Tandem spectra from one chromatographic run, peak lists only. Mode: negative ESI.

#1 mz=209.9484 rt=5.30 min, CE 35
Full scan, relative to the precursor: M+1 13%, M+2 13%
[61.987:999]
[141.001:20]
[209.949:467]

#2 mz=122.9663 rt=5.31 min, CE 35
[56.995:419]
[59.984:188]
[62.007:143]
[77.100:152]
[79.956:191]
[81.045:999]
[82.029:214]
[95.013:181]
[95.060:236]

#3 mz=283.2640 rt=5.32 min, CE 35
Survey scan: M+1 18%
[216.394:12]
[283.264:999]

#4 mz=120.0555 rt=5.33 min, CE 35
[61.093:33]
[61.987:238]
[65.013:54]
[69.928:31]
[79.029:65]
[120.056:999]

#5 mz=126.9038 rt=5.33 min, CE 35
[126.904:999]

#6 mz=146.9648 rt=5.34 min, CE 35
[61.987:999]

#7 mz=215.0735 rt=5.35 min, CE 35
[62.958:5]
[64.969:10]
[65.957:89]
[66.965:211]
[78.923:6]
[78.956:6]
[92.049:23]
[93.053:39]
[95.933:6]
[123.931:5]
[126.904:20]
[134.060:5]
[137.026:7]
[138.039:24]
[139.042:19]
[142.996:36]
[144.000:45]
[144.008:39]
[147.100:91]
[149.116:121]
[158.007:16]
[159.011:26]
[171.019:11]
[172.003:7]
[215.074:999]

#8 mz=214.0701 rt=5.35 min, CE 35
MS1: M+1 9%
[63.961:18]
[64.969:30]
[65.957:106]
[66.965:227]
[92.049:68]
[93.033:9]
[93.053:6]
[136.023:8]
[138.039:46]
[142.996:93]
[146.097:88]
[148.112:132]
[150.119:16]
[158.008:43]
[214.070:999]

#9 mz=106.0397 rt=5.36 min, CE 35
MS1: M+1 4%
[59.995:20]
[64.018:107]
[65.013:158]
[106.040:999]

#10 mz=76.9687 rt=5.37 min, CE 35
[59.966:32]
[59.984:21]
[76.969:999]

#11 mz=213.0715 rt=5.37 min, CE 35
[63.961:473]
[64.969:999]
[65.968:58]
[66.965:37]
[92.049:144]
[93.053:175]
[136.043:127]
[137.046:83]
[141.001:164]
[142.004:218]
[146.097:29]
[147.100:378]
[148.112:68]
[149.116:588]
[156.012:75]
[157.015:108]

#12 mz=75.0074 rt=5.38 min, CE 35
[54.028:50]
[55.021:47]
[59.966:871]
[63.562:46]
[72.352:51]
[72.705:67]
[72.722:44]
[72.992:60]
[75.008:999]

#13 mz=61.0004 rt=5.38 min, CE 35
[60.992:999]

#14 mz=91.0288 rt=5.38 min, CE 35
[50.002:242]
[58.079:23]
[59.013:38]
[59.966:66]
[64.018:39]
[64.925:23]
[69.074:23]
[74.990:428]
[75.961:81]
[91.029:999]

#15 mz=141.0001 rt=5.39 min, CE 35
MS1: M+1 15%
[62.041:97]
[63.961:507]
[74.993:999]
[93.033:157]
[133.987:74]
[141.001:446]

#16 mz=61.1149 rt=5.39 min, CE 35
[60.992:999]

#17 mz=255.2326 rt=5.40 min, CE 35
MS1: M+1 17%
[255.233:999]

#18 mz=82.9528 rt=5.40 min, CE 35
[66.958:52]
[82.953:999]

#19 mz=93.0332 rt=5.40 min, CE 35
[50.988:6]
[59.966:29]
[65.013:23]
[65.038:13]
[65.997:12]
[73.010:34]
[73.012:6]
[74.990:174]
[75.961:20]
[76.969:23]
[93.033:999]

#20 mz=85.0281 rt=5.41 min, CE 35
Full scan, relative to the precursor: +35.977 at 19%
[68.955:374]
[78.912:68]
[85.028:999]

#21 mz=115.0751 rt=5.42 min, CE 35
[59.013:77]
[59.056:44]
[71.013:112]
[71.049:202]
[72.029:40]
[73.040:101]
[87.029:43]
[97.930:56]
[100.994:45]
[115.075:999]

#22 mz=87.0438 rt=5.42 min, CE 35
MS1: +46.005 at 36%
[56.906:34]
[78.891:30]
[78.966:37]
[87.044:999]

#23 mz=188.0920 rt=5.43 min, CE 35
[50.947:41]
[56.995:287]
[59.984:47]
[60.058:39]
[61.987:226]
[73.028:146]
[84.049:48]
[102.055:999]
[114.055:51]
[142.910:66]

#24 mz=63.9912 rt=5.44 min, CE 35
[63.961:6]
[63.991:999]

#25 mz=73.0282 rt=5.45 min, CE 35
[51.472:11]
[53.899:9]
[64.588:10]
[73.028:999]

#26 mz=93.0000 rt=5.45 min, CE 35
[59.966:32]
[65.013:27]
[65.038:23]
[65.997:21]
[68.988:10]
[72.058:12]
[73.010:50]
[74.990:206]
[75.961:24]
[76.969:31]
[93.000:999]

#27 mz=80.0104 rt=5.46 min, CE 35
[66.432:999]
[68.733:912]
[69.250:932]
[69.269:979]

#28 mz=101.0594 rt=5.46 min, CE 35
[55.897:49]
[56.995:265]
[58.029:87]
[60.992:100]
[61.987:129]
[78.901:46]
[84.950:83]
[98.957:51]
[101.060:999]

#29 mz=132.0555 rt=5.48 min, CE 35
[65.013:210]
[67.029:519]
[77.013:233]
[81.045:215]
[91.029:999]
[93.000:217]
[95.131:94]
[105.045:337]
[106.900:99]
[118.884:85]
[132.056:602]

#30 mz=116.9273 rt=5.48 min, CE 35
[54.971:8]
[57.033:9]
[67.881:6]
[71.049:8]
[72.100:11]
[73.028:28]
[73.942:8]
[90.008:20]
[99.925:234]
[104.032:7]
[114.991:8]
[116.927:999]

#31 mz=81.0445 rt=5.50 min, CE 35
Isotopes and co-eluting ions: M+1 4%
[64.018:53]
[65.013:181]
[78.944:5]
[81.045:999]

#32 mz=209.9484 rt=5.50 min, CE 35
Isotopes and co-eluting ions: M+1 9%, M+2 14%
[61.987:999]
[209.949:481]

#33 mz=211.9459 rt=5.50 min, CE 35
[63.961:456]
[64.969:999]
[92.049:275]
[93.033:39]
[134.027:40]
[136.043:252]
[141.001:398]
[146.097:353]
[148.112:585]
[156.012:182]

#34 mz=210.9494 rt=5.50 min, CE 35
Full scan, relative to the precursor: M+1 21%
[61.987:999]
[62.984:25]
[63.961:352]
[64.969:691]
[92.049:197]
[93.033:25]
[134.027:28]
[136.043:170]
[141.001:285]
[146.096:309]
[148.112:474]
[156.012:155]
[210.949:368]

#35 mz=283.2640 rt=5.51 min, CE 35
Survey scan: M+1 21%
[283.264:999]

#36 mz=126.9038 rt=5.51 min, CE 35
[126.904:999]

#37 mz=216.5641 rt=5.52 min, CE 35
[66.965:859]
[68.964:672]
[81.011:610]
[90.917:577]
[144.008:999]
[148.112:690]
[202.870:554]

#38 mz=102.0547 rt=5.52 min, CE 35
[61.071:51]
[61.911:60]
[61.987:733]
[73.028:707]
[102.055:999]

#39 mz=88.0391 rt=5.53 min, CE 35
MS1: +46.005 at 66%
[56.952:256]
[64.039:229]
[78.025:236]
[88.039:999]

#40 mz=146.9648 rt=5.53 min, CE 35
[61.987:999]

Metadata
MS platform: Q Exactive
Study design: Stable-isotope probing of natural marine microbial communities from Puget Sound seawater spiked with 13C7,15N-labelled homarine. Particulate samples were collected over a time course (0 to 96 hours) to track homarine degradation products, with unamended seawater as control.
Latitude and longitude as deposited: 48.15 N, 123.01 W
Time: 12 hours
Dose: 90 nM
Material: marine particulate matter on filter
Treatment: 13C7,15N-labelled homarine
Method: HILIC negative mode DDA
Setting: Puget Sound seawater, 8 m depth, summer
Data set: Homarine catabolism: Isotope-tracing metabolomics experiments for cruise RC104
